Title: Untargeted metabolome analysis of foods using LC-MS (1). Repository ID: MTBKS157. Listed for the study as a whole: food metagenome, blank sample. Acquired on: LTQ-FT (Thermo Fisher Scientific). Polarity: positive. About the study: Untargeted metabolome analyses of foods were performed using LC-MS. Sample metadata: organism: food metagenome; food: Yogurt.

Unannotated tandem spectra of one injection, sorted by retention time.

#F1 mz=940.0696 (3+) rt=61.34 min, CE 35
> 30 % | 622.886,880.188,886.154,1227.167,1928.414,1982.850,1986.806,1991.246
10–30 % | 703.847,784.966,887.001,926.941,1218.237,1250.455,1308.635,1984.527,1989.221,1999.785
≤ 10 % | 881.097,1298.882,1307.969,1406.545,1887.734,1951.451,1953.553,1968.422,1972.977,1994.939

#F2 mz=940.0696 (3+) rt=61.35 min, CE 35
> 30 % | 703.890,886.419,1227.481,1308.872,1883.553,1981.822
10–30 % | 492.807,623.012,704.664,880.177,1250.509,1299.288,1308.006,1840.958,1932.589,1956.286,1958.262,1968.636,1970.659,1997.729
≤ 10 % | 623.949,818.536,1109.766,1218.268,1887.947,1957.127,1988.704,1993.719

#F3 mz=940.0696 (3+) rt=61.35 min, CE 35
> 30 % | 622.843,703.770,880.138,886.099,1227.166,1299.040,1307.631,1819.696,1882.514,1923.052,1978.454,1979.803,1988.112,1996.344
10–30 % | 1187.506,1244.402,1250.505,1308.350,1406.716,1893.079,1936.971,1938.641,1939.990,1946.413,1951.972,1953.107,1973.647,1997.476

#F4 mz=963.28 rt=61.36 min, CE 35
> 30 % | 864.687,899.087,905.759,919.587,933.857
10–30 % | 487.022,603.474,781.844,833.729,859.803,900.469,907.128,921.458,925.430,928.366,945.011
≤ 10 % | 576.650,704.150,746.027,782.518,841.883,889.038,922.576,934.520

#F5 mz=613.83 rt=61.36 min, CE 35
> 30 % | 355.123,475.051,479.140,499.927,523.224,542.235,557.276,567.005,596.984
10–30 % | 302.997,311.174,318.960,425.144,469.067,554.437

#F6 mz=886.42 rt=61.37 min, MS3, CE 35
> 30 % | 614.047,622.718,650.754,677.052,744.459
10–30 % | 342.339,343.124,360.134,510.692,582.665,623.769,626.025,703.662,762.402,818.532,825.688,849.152
≤ 10 % | 494.334

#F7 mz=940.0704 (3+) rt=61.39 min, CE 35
> 30 % | 703.717,886.058,1226.985,1976.429,1998.377
10–30 % | 622.857,784.812,880.618,1218.235,1298.945,1308.138,1406.843,1874.712,1890.179,1933.279,1962.093,1964.984,1968.748,1981.592,1992.803,1993.834
≤ 10 % | 364.051,762.764,1000.057,1871.540,1919.143,1979.866,1988.457

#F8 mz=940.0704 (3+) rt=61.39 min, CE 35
> 30 % | 623.170,703.970,880.343,886.076,886.779,1227.289,1308.373,1969.340,1992.863,1994.579,1996.232
10–30 % | 493.230,762.333,818.779,1028.882,1029.773,1228.146,1250.387,1298.478,1299.297,1309.083,1328.730,1406.736,1904.686,1907.478,1945.270,1973.229,1987.268

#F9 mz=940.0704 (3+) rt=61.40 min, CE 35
> 30 % | 622.808,703.881,880.217,886.275,1227.265,1870.158,1958.844,1974.393
10–30 % | 1008.045,1218.126,1240.489,1250.479,1308.022,1308.682,1406.541,1894.349,1904.289,1924.344,1959.877,1984.439,1993.758,1997.803
≤ 10 % | 686.356,946.187,1863.915,1948.120,1985.548,1996.880

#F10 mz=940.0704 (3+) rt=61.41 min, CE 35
> 30 % | 704.125,880.623,886.512,1227.646,1308.359
10–30 % | 622.771,623.382,785.458,1029.532,1299.661,1309.034,1872.172,1928.226,1952.712
≤ 10 % | 704.852,762.328,887.422,916.996,1037.018,1080.165,1219.028,1226.928,1228.660,1250.356,1329.485,1407.434,1956.757,1981.792

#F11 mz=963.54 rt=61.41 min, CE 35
> 30 % | 862.585,900.344,919.551,933.680,934.335
10–30 % | 547.942,685.341,743.499,783.457,828.623,865.309,878.243,890.552,900.981,921.838
≤ 10 % | 576.552,633.608,711.981,723.780,742.471,754.643,790.062,857.134,913.705,955.055

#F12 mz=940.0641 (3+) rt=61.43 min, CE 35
> 30 % | 704.143,880.528,886.374,886.994,1227.397,1308.537,1944.376,1970.662,1984.636,1988.379
10–30 % | 622.977,623.627,762.397,881.271,902.281,1080.483,1228.070,1251.649,1299.589,1869.771,1906.118,1931.619,1934.240,1939.658,1976.463,1990.427,1996.931,1998.238
